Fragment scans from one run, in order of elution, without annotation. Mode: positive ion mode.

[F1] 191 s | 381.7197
M/Z & relative abundance \\
373.2153 & 100 \\
133.0840 & 64 \\
149.0594 & 44 \\
254.1447 & 44 \\
117.0947 & 43 \\
232.1271 & 43 \\
218.0901 & 41 \\
195.0936 & 39 \\
350.1861 & 39 \\
177.0958 & 38 \\
203.1598 & 36 \\
103.0778 & 36 \\
102.0518 & 34 \\
144.0728 & 33 \\

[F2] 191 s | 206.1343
M/Z & relative abundance \\
206.1382 & 100 \\
188.1270 & 17 \\
131.0925 & 5 \\
144.0177 & 5 \\
170.1129 & 4 \\
143.9952 & 2 \\
163.9857 & 2 \\
131.1489 & 2 \\

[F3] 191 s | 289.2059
M/Z & relative abundance \\
170.1523 & 100 \\
228.1236 & 54 \\
267.0840 & 24 \\
237.1107 & 21 \\
249.1160 & 19 \\
129.0531 & 18 \\
249.8699 & 18 \\
259.0215 & 18 \\
162.9644 & 17 \\
243.0178 & 17 \\
283.0165 & 16 \\
273.0409 & 14 \\
231.0685 & 9 \\
155.1058 & 6 \\

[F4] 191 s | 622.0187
M/Z & relative abundance \\
622.0266 & 100 \\
133.0919 & 12 \\
267.9428 & 10 \\
246.1324 & 10 \\
347.6929 & 9 \\
103.0366 & 9 \\
541.0053 & 9 \\
620.3391 & 9 \\
435.9064 & 8 \\
349.1792 & 8 \\
558.0355 & 8 \\
248.9130 & 8 \\
223.0550 & 7 \\
226.1206 & 7 \\

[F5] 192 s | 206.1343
M/Z & relative abundance \\
188.1272 & 100 \\
103.0763 & 32 \\
189.0690 & 17 \\
124.0707 & 14 \\
189.1329 & 14 \\
158.1133 & 14 \\
86.0580 & 14 \\
204.0352 & 13 \\
142.0862 & 12 \\
151.0941 & 12 \\
161.0603 & 11 \\
190.9652 & 7 \\

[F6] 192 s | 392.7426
M/Z & relative abundance \\
133.0878 & 100 \\
89.0590 & 71 \\
384.2325 & 59 \\
392.7377 & 33 \\
177.1142 & 33 \\
353.2132 & 26 \\
177.1801 & 23 \\
232.1419 & 22 \\
309.1896 & 18 \\
91.0577 & 17 \\
243.1538 & 17 \\
80.9520 & 17 \\
181.0824 & 16 \\
239.1511 & 16 \\

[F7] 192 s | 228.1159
M/Z & relative abundance \\
123.0458 & 100 \\
133.1022 & 95 \\
96.0935 & 78 \\
141.9563 & 70 \\

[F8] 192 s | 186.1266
M/Z & relative abundance \\
186.1293 & 100 \\
93.0718 & 29 \\
145.1025 & 26 \\
169.1059 & 25 \\
119.0839 & 25 \\
163.1089 & 24 \\
158.1167 & 23 \\
117.0704 & 22 \\
140.0921 & 20 \\
139.1096 & 18 \\
164.1337 & 16 \\
89.0370 & 15 \\
181.1061 & 14 \\
145.1300 & 3 \\

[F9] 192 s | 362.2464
M/Z & relative abundance \\
326.2317 & 100 \\
308.2166 & 66 \\
324.1998 & 58 \\
233.1888 & 47 \\
231.2216 & 42 \\
303.0885 & 36 \\
109.0978 & 35 \\
324.2333 & 35 \\
177.0484 & 34 \\
177.1119 & 30 \\
220.1260 & 29 \\
344.1417 & 28 \\
205.0154 & 26 \\
133.0833 & 25 \\

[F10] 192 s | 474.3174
M/Z & relative abundance \\
457.3048 & 100 \\
474.3206 & 40 \\
133.0870 & 34 \\
269.1399 & 32 \\
105.0665 & 28 \\
132.1043 & 26 \\
157.0836 & 24 \\
177.1156 & 23 \\
393.1924 & 22 \\
305.0365 & 20 \\
414.3807 & 19 \\
327.1998 & 18 \\
190.0578 & 16 \\
438.1504 & 15 \\

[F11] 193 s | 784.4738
M/Z & relative abundance \\
133.0920 & 100 \\
291.9062 & 66 \\
384.3424 & 66 \\
213.0824 & 59 \\
718.1796 & 55 \\
228.1214 & 49 \\
524.2087 & 49 \\
226.1022 & 47 \\
438.9163 & 45 \\
545.0005 & 42 \\
239.1508 & 42 \\
565.1769 & 40 \\
480.2643 & 39 \\
584.3277 & 39 \\

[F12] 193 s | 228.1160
M/Z & relative abundance \\
145.9220 & 100 \\
219.1719 & 85 \\
204.9684 & 80 \\
114.9620 & 25 \\

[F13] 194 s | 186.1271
M/Z & relative abundance \\
145.1045 & 100 \\
163.1188 & 65 \\
158.9741 & 52 \\
143.9991 & 46 \\
142.0854 & 42 \\
130.1193 & 35 \\
127.0929 & 34 \\
169.1081 & 33 \\
85.0631 & 24 \\

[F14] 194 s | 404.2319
M/Z & relative abundance \\
221.1531 & 100 \\
89.0616 & 91 \\
133.0875 & 81 \\
139.0716 & 55 \\
395.2367 & 55 \\
387.1623 & 45 \\
276.1665 & 45 \\
291.1584 & 44 \\
300.1379 & 43 \\
166.0868 & 42 \\
381.1861 & 39 \\
103.0335 & 37 \\
298.9965 & 37 \\
309.1788 & 37 \\

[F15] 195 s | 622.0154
M/Z & relative abundance \\
540.0065 & 100 \\
134.0925 & 49 \\
269.9328 & 46 \\
579.2676 & 46 \\
270.0023 & 45 \\
287.9466 & 44 \\
266.1087 & 42 \\
333.9478 & 42 \\
414.9825 & 39 \\
393.9673 & 37 \\
492.9789 & 37 \\
600.8910 & 36 \\
619.9655 & 36 \\
271.9355 & 34 \\

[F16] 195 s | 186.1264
M/Z & relative abundance \\
163.1155 & 100 \\
145.1013 & 24 \\
127.0959 & 15 \\
99.0624 & 15 \\
181.1294 & 14 \\
145.9332 & 12 \\

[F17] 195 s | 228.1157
M/Z & relative abundance \\
184.1744 & 100 \\
210.1544 & 96 \\
211.0592 & 58 \\

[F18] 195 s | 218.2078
M/Z & relative abundance \\
161.0217 & 100 \\
102.1025 & 16 \\

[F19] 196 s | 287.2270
M/Z & relative abundance \\
184.1694 & 100 \\
185.1751 & 11 \\
127.1119 & 4 \\

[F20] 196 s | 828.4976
M/Z & relative abundance \\
133.0996 & 100 \\
825.0262 & 100 \\
826.8336 & 96 \\
159.1148 & 92 \\
240.1363 & 87 \\
392.8652 & 81 \\
295.1659 & 78 \\
457.7674 & 78 \\
416.1281 & 73 \\
89.0593 & 70 \\
705.8022 & 70 \\
177.1134 & 69 \\
626.0499 & 66 \\
607.9443 & 65 \\

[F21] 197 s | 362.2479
M/Z & relative abundance \\
326.2331 & 100 \\
308.2243 & 26 \\
344.2437 & 25 \\
251.1989 & 20 \\
327.2356 & 18 \\
252.2058 & 13 \\
76.0377 & 9 \\
269.2084 & 8 \\
109.0988 & 6 \\
111.1141 & 6 \\
243.1589 & 6 \\
251.2560 & 6 \\
309.2259 & 5 \\
280.2284 & 5 \\

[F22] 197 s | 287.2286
M/Z & relative abundance \\
184.1713 & 100 \\
184.1955 & 40 \\
185.1673 & 29 \\
177.1366 & 23 \\
161.0982 & 18 \\
285.2122 & 18 \\
228.1264 & 17 \\
197.0839 & 16 \\
263.9262 & 13 \\
265.0685 & 13 \\
216.2605 & 9 \\
233.8981 & 5 \\

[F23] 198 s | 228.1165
M/Z & relative abundance \\
209.1391 & 100 \\
211.1077 & 79 \\
145.9550 & 78 \\
163.9389 & 59 \\
186.9529 & 46 \\
190.1083 & 18 \\

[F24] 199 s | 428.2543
M/Z & relative abundance \\
177.1123 & 100 \\
133.0850 & 58 \\
89.0610 & 32 \\
221.1379 & 25 \\
239.1512 & 24 \\
265.1660 & 22 \\
103.0780 & 21 \\
228.1193 & 19 \\
428.2595 & 18 \\
243.1556 & 15 \\
230.1487 & 14 \\
199.1274 & 12 \\
161.1209 & 12 \\
361.1868 & 11 \\

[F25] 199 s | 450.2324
M/Z & relative abundance \\
177.1102 & 100 \\
133.0855 & 59 \\
439.2695 & 50 \\
276.1575 & 46 \\
228.1277 & 45 \\
166.0894 & 34 \\
395.9998 & 27 \\
220.9202 & 26 \\
448.2397 & 24 \\
116.0917 & 23 \\
433.7466 & 23 \\
439.7579 & 23 \\
309.1880 & 23 \\
274.0437 & 21 \\

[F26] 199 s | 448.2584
M/Z & relative abundance \\
89.0607 & 100 \\
439.2474 & 83 \\
221.1384 & 75 \\
193.0523 & 60 \\
188.0998 & 54 \\
254.1418 & 52 \\
133.0841 & 40 \\
177.1087 & 34 \\
303.1634 & 33 \\
276.1437 & 33 \\
232.1305 & 29 \\
439.7530 & 28 \\
439.3144 & 28 \\
191.1447 & 27 \\

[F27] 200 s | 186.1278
M/Z & relative abundance \\
186.1287 & 100 \\
163.1139 & 100 \\
99.0630 & 50 \\
142.0806 & 28 \\
181.1453 & 28 \\
158.1146 & 27 \\
168.9888 & 24 \\
181.9498 & 22 \\
164.1116 & 18 \\
145.1101 & 4 \\

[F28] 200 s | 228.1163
M/Z & relative abundance \\
96.9601 & 100 \\
186.9574 & 95 \\
88.9782 & 91 \\

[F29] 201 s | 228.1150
M/Z & relative abundance \\
228.1181 & 100 \\
209.1215 & 22 \\
186.9865 & 18 \\
187.9683 & 17 \\
149.0582 & 17 \\
150.0652 & 16 \\
186.9537 & 16 \\
97.9660 & 13 \\

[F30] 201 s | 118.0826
M/Z & relative abundance \\
118.0868 & 100 \\
117.9618 & 10 \\
118.1199 & 10 \\
118.1908 & 4 \\

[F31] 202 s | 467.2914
M/Z & relative abundance \\
133.0861 & 100 \\
89.0597 & 55 \\
458.7890 & 52 \\
450.2770 & 42 \\
177.1136 & 40 \\
459.2883 & 33 \\
265.1660 & 32 \\
221.1385 & 29 \\
461.2650 & 27 \\
134.0878 & 20 \\
450.7878 & 16 \\
243.1537 & 13 \\
459.7881 & 12 \\
276.1520 & 12 \\

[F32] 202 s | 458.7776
M/Z & relative abundance \\
133.0839 & 100 \\
177.1111 & 80 \\
89.0588 & 34 \\
397.2453 & 25 \\
155.0984 & 22 \\
243.1451 & 21 \\
441.2671 & 20 \\
134.0866 & 19 \\
254.1382 & 17 \\
221.1393 & 16 \\
190.1233 & 15 \\
175.0959 & 15 \\
457.2378 & 15 \\
353.2158 & 13 \\

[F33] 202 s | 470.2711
M/Z & relative abundance \\
133.0834 & 100 \\
89.0615 & 56 \\
461.2755 & 54 \\
254.1407 & 45 \\
459.7881 & 42 \\
461.7739 & 42 \\
177.1121 & 41 \\
146.0997 & 40 \\
427.2784 & 39 \\
276.1564 & 32 \\
199.1298 & 31 \\
311.2121 & 30 \\
462.2671 & 29 \\
129.0871 & 29 \\

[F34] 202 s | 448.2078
M/Z & relative abundance \\
133.0866 & 100 \\
193.0517 & 61 \\
177.1128 & 58 \\
89.0603 & 50 \\
431.2070 & 35 \\
237.0777 & 33 \\
223.1798 & 31 \\
155.1034 & 31 \\
313.1897 & 31 \\
199.1305 & 30 \\
309.2036 & 30 \\
332.0373 & 27 \\
113.0567 & 25 \\
231.2123 & 25 \\

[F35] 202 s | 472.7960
M/Z & relative abundance \\
177.1111 & 100 \\
133.0799 & 85 \\
210.1172 & 69 \\
155.1059 & 65 \\
348.2314 & 65 \\
327.2041 & 62 \\
409.2714 & 60 \\
254.1331 & 57 \\
461.7657 & 57 \\
463.2581 & 56 \\
134.0792 & 54 \\
309.9790 & 53 \\
415.1187 & 47 \\
470.7449 & 47 \\

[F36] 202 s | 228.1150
M/Z & relative abundance \\
105.0345 & 100 \\
91.0546 & 79 \\
166.0817 & 76 \\
173.9140 & 70 \\
210.8184 & 38 \\

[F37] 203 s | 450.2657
M/Z & relative abundance \\
189.0419 & 100 \\
368.1611 & 100 \\
422.8607 & 94 \\
191.1094 & 81 \\
193.0504 & 64 \\
159.0984 & 60 \\
343.0616 & 57 \\
405.2419 & 56 \\
291.0940 & 55 \\
372.2146 & 55 \\
416.1704 & 55 \\
403.1763 & 51 \\
237.0777 & 47 \\
336.2025 & 47 \\

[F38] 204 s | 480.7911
M/Z & relative abundance \\
133.0879 & 100 \\
177.1115 & 42 \\
89.0573 & 17 \\
199.1242 & 16 \\
146.1026 & 16 \\
472.2885 & 15 \\
228.1219 & 15 \\
472.7874 & 15 \\
441.2674 & 13 \\
231.1667 & 12 \\
295.1781 & 12 \\
309.1912 & 11 \\
113.0597 & 9 \\
439.2698 & 9 \\

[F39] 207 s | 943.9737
M/Z & relative abundance \\
926.6290 & 100 \\
553.2068 & 90 \\
310.1340 & 88 \\
276.1661 & 85 \\
488.2783 & 84 \\
419.8346 & 79 \\
412.8952 & 78 \\
691.4041 & 77 \\
699.0129 & 77 \\
695.9260 & 76 \\
373.9990 & 68 \\
583.7567 & 65 \\
913.4727 & 63 \\
436.2446 & 62 \\

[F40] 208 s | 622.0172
M/Z & relative abundance \\
311.0792 & 100 \\
620.3764 & 25 \\
269.9377 & 24 \\
618.3295 & 22 \\
540.0045 & 21 \\
181.1009 & 20 \\
620.3129 & 20 \\
475.9901 & 19 \\
567.8012 & 19 \\
288.9938 & 19 \\
245.0995 & 16 \\
416.1174 & 16 \\
585.1778 & 16 \\
460.7191 & 15 \\

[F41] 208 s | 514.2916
M/Z & relative abundance \\
133.0835 & 100 \\
131.0697 & 69 \\
177.1114 & 56 \\
505.2936 & 47 \\
188.1052 & 42 \\
468.2773 & 42 \\
311.0853 & 40 \\
502.8264 & 36 \\
249.1773 & 35 \\
243.1609 & 35 \\
512.1761 & 34 \\
506.2852 & 33 \\
90.0575 & 32 \\
335.9428 & 32 \\

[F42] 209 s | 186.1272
M/Z & relative abundance \\
163.1139 & 100 \\
186.1275 & 88 \\
145.1052 & 54 \\
181.1249 & 37 \\
132.9593 & 17 \\
163.9615 & 17 \\
164.1071 & 15 \\
140.0701 & 15 \\
127.0895 & 15 \\
139.0786 & 12 \\
89.0403 & 9 \\

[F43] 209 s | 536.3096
M/Z & relative abundance \\
193.0482 & 100 \\
333.0652 & 85 \\
519.2456 & 81 \\
133.0867 & 45 \\
237.0751 & 45 \\
89.0597 & 32 \\
177.1136 & 31 \\
228.1210 & 28 \\
524.8279 & 23 \\
520.2513 & 21 \\
149.0215 & 15 \\
527.3092 & 14 \\
134.0886 & 14 \\
221.1346 & 14 \\

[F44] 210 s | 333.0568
M/Z & relative abundance \\
333.0616 & 100 \\
331.2041 & 16 \\
287.1733 & 12 \\
197.0157 & 12 \\
287.2444 & 11 \\
295.1253 & 9 \\
129.0423 & 5 \\

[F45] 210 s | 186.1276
M/Z & relative abundance \\
163.1144 & 100 \\
186.1284 & 85 \\
145.1074 & 30 \\
168.1016 & 28 \\
121.0718 & 20 \\
99.0648 & 20 \\
114.9668 & 17 \\
146.1208 & 16 \\
169.1187 & 8 \\
169.9652 & 4 \\

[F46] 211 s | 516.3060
M/Z & relative abundance \\
133.0852 & 100 \\
89.0586 & 68 \\
221.1365 & 53 \\
393.2137 & 41 \\
103.0431 & 39 \\
448.9093 & 37 \\
261.1326 & 34 \\
309.0226 & 31 \\
367.0540 & 31 \\
203.1308 & 31 \\
159.0782 & 30 \\
459.1757 & 30 \\
483.1181 & 30 \\
142.0932 & 29 \\

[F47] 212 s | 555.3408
M/Z & relative abundance \\
133.0838 & 100 \\
89.0582 & 75 \\
555.3466 & 56 \\
547.8405 & 54 \\
547.3356 & 48 \\
177.1152 & 48 \\
296.1850 & 26 \\
546.8517 & 25 \\
512.3415 & 24 \\
243.1487 & 21 \\
552.3834 & 20 \\
183.1548 & 20 \\
516.3007 & 20 \\
331.1728 & 19 \\

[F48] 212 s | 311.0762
M/Z & relative abundance \\
156.0152 & 100 \\
265.0759 & 61 \\
195.1718 & 55 \\
292.1758 & 55 \\
206.1314 & 50 \\
156.0734 & 49 \\
271.1452 & 46 \\
219.0325 & 42 \\
239.0052 & 40 \\
114.0902 & 39 \\
245.1024 & 39 \\
288.1384 & 39 \\
295.1571 & 39 \\
85.1009 & 34 \\

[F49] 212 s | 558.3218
M/Z & relative abundance \\
133.0873 & 100 \\
177.1099 & 70 \\
89.0593 & 45 \\
265.1647 & 34 \\
309.1962 & 30 \\
134.0874 & 28 \\
547.3459 & 28 \\
254.1396 & 24 \\
315.7087 & 23 \\
220.1302 & 22 \\
243.1520 & 22 \\
104.0265 & 21 \\
104.0435 & 20 \\
166.9223 & 20 \\

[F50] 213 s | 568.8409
M/Z & relative abundance \\
133.0863 & 100 \\
177.1069 & 31 \\
568.8412 & 23 \\
439.2602 & 19 \\
87.0459 & 17 \\
90.0653 & 17 \\
221.1440 & 15 \\
80.0544 & 14 \\
89.0606 & 14 \\
265.1546 & 14 \\
386.0219 & 13 \\
415.2165 & 13 \\
194.0821 & 12 \\
383.2331 & 12 \\

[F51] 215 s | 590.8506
M/Z & relative abundance \\
177.1098 & 100 \\
133.0865 & 77 \\
89.0596 & 74 \\
589.3135 & 36 \\
441.2668 & 25 \\
117.0566 & 23 \\
221.1385 & 22 \\
582.3563 & 22 \\
588.3015 & 22 \\
254.1358 & 20 \\
331.2058 & 19 \\
265.1600 & 19 \\
99.0451 & 18 \\
525.3283 & 17 \\

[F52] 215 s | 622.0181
M/Z & relative abundance \\
620.4204 & 100 \\
475.9943 & 45 \\
450.2637 & 34 \\
177.1095 & 34 \\
590.8575 & 31 \\
227.9240 & 29 \\
150.1342 & 28 \\
394.9736 & 27 \\
411.9752 & 27 \\
246.9202 & 26 \\
558.0226 & 25 \\
239.1288 & 23 \\
271.9295 & 23 \\
309.1807 & 22 \\

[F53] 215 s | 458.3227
M/Z & relative abundance \\
441.3028 & 100 \\
411.2612 & 49 \\
284.1435 & 48 \\
187.1251 & 47 \\
103.0794 & 46 \\
272.0900 & 44 \\
133.0857 & 43 \\
145.0483 & 41 \\
321.2483 & 40 \\
115.0720 & 40 \\
195.0588 & 40 \\
295.9881 & 38 \\
164.9166 & 36 \\
397.2381 & 36 \\

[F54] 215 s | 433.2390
M/Z & relative abundance \\
228.1255 & 100 \\
373.1513 & 38 \\
140.0704 & 35 \\
133.0818 & 34 \\
164.9193 & 31 \\
233.0584 & 30 \\
414.1029 & 30 \\
158.9717 & 28 \\
431.2115 & 24 \\
226.1109 & 22 \\
370.0653 & 22 \\
394.7806 & 21 \\
131.0824 & 21 \\
388.9072 & 20 \\

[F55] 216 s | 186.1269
M/Z & relative abundance \\
163.1142 & 100 \\
145.1048 & 20 \\
169.1194 & 14 \\
145.9300 & 14 \\
150.9856 & 8 \\
116.0547 & 8 \\
181.9458 & 8 \\
181.1308 & 6 \\
99.0631 & 6 \\
128.0995 & 6 \\
127.0892 & 6 \\
161.9673 & 5 \\
142.9608 & 5 \\
169.0672 & 5 \\

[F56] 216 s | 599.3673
M/Z & relative abundance \\
133.0869 & 100 \\
590.8728 & 46 \\
177.1114 & 45 \\
344.2226 & 37 \\
187.1462 & 28 \\
89.0636 & 27 \\
591.9015 & 24 \\
277.0911 & 24 \\
582.8690 & 22 \\
235.1191 & 22 \\
591.8564 & 21 \\
481.2936 & 21 \\
241.1422 & 20 \\
282.1903 & 20 \\

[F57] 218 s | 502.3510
M/Z & relative abundance \\
485.3232 & 100 \\
263.1865 & 56 \\
485.3643 & 40 \\
461.6579 & 37 \\
212.9203 & 36 \\
103.0746 & 32 \\
196.0941 & 32 \\
412.1962 & 29 \\
219.1997 & 28 \\
278.2019 & 28 \\
477.2649 & 28 \\
161.1179 & 26 \\
383.2815 & 26 \\
424.1899 & 26 \\

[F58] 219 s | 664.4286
M/Z & relative abundance \\
193.0494 & 100 \\
237.0758 & 93 \\
622.0308 & 66 \\
457.2108 & 33 \\
501.3356 & 31 \\
206.0519 & 30 \\
103.0366 & 30 \\
177.0553 & 29 \\
228.1183 & 27 \\
288.9240 & 24 \\
550.1716 & 24 \\
651.3164 & 22 \\
193.1018 & 22 \\
279.1733 & 22 \\

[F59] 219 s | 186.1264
M/Z & relative abundance \\
163.1164 & 100 \\
186.1300 & 93 \\
127.0959 & 30 \\
145.1017 & 10 \\
146.1101 & 10 \\
112.9764 & 8 \\
181.1328 & 8 \\
102.0363 & 7 \\
164.1221 & 6 \\
181.0654 & 6 \\
136.0809 & 6 \\
168.1015 & 6 \\
127.9204 & 5 \\
97.0651 & 5 \\

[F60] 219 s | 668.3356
M/Z & relative abundance \\
193.0475 & 100 \\
237.0762 & 76 \\
622.0356 & 70 \\
651.3283 & 41 \\
133.0841 & 37 \\
665.4462 & 32 \\
268.9943 & 24 \\
281.1054 & 20 \\
652.3199 & 20 \\
551.2776 & 18 \\
287.9435 & 18 \\
658.5442 & 17 \\
201.1258 & 16 \\
134.0843 & 15 \\

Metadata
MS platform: maXis
Preparation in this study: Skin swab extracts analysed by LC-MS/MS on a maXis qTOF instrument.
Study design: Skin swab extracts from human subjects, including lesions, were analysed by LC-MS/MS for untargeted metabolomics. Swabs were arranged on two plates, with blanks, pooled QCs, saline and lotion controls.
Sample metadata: run type: pooled QC
Dataset: skin swabs
